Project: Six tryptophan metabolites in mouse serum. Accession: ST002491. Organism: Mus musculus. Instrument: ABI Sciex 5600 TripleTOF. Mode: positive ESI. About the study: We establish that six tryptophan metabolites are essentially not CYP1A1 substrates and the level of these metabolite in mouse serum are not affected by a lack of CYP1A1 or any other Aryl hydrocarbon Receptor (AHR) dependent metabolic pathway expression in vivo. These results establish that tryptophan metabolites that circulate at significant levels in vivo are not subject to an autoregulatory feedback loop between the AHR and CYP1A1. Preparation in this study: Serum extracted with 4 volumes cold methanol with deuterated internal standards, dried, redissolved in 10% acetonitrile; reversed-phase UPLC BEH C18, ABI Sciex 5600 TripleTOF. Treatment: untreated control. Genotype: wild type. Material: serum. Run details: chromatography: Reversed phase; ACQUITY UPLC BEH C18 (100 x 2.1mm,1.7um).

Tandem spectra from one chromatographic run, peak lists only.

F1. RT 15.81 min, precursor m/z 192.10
m_z:119.0497 | relInt:999

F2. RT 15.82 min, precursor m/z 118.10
m_z:58.0662 | relInt:999; m_z:59.0728 | relInt:444; m_z:76.9317 | relInt:271; m_z:61.9262 | relInt:243; m_z:59.9293 | relInt:242; m_z:71.9292 | relInt:88; m_z:58.9438 | relInt:39; m_z:57.9349 | relInt:39

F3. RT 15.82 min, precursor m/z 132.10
m_z:62.9281 | relInt:999; m_z:90.9029 | relInt:589; m_z:103.9523 | relInt:235; m_z:103.9616 | relInt:168

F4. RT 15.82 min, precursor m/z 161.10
m_z:105.0706 | relInt:999; m_z:84.9582 | relInt:718; m_z:145.0730 | relInt:704; m_z:146.0818 | relInt:628; m_z:133.0638 | relInt:600; m_z:114.9579 | relInt:557; m_z:77.0361 | relInt:342

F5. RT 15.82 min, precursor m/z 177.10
m_z:94.8991 | relInt:999; m_z:135.9262 | relInt:770; m_z:149.0269 | relInt:450; m_z:57.9351 | relInt:232; m_z:135.9175 | relInt:112; m_z:59.9315 | relInt:62; m_z:77.0355 | relInt:56

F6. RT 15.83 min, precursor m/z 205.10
m_z:123.0779 | relInt:999; m_z:149.0300 | relInt:458; m_z:149.0171 | relInt:92; m_z:65.0382 | relInt:61

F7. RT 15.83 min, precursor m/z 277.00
m_z:77.0380 | relInt:999

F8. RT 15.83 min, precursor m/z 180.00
m_z:108.0789 | relInt:999

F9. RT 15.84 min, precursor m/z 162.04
m_z:73.0275 | relInt:999; m_z:116.0711 | relInt:906; m_z:70.0635 | relInt:324; m_z:144.0677 | relInt:155; m_z:134.0762 | relInt:133; m_z:131.0761 | relInt:131; m_z:57.9339 | relInt:98; m_z:98.9559 | relInt:85; m_z:88.0801 | relInt:81; m_z:146.0971 | relInt:69

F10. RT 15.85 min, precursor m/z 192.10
m_z:77.0410 | relInt:999; m_z:73.0285 | relInt:973

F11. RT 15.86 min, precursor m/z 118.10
m_z:58.0643 | relInt:999; m_z:72.9387 | relInt:280; m_z:59.0726 | relInt:267; m_z:76.9325 | relInt:228; m_z:61.9282 | relInt:169; m_z:59.9294 | relInt:158

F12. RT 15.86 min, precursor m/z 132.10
m_z:62.9282 | relInt:999; m_z:90.9077 | relInt:294; m_z:103.9560 | relInt:262; m_z:55.9336 | relInt:105
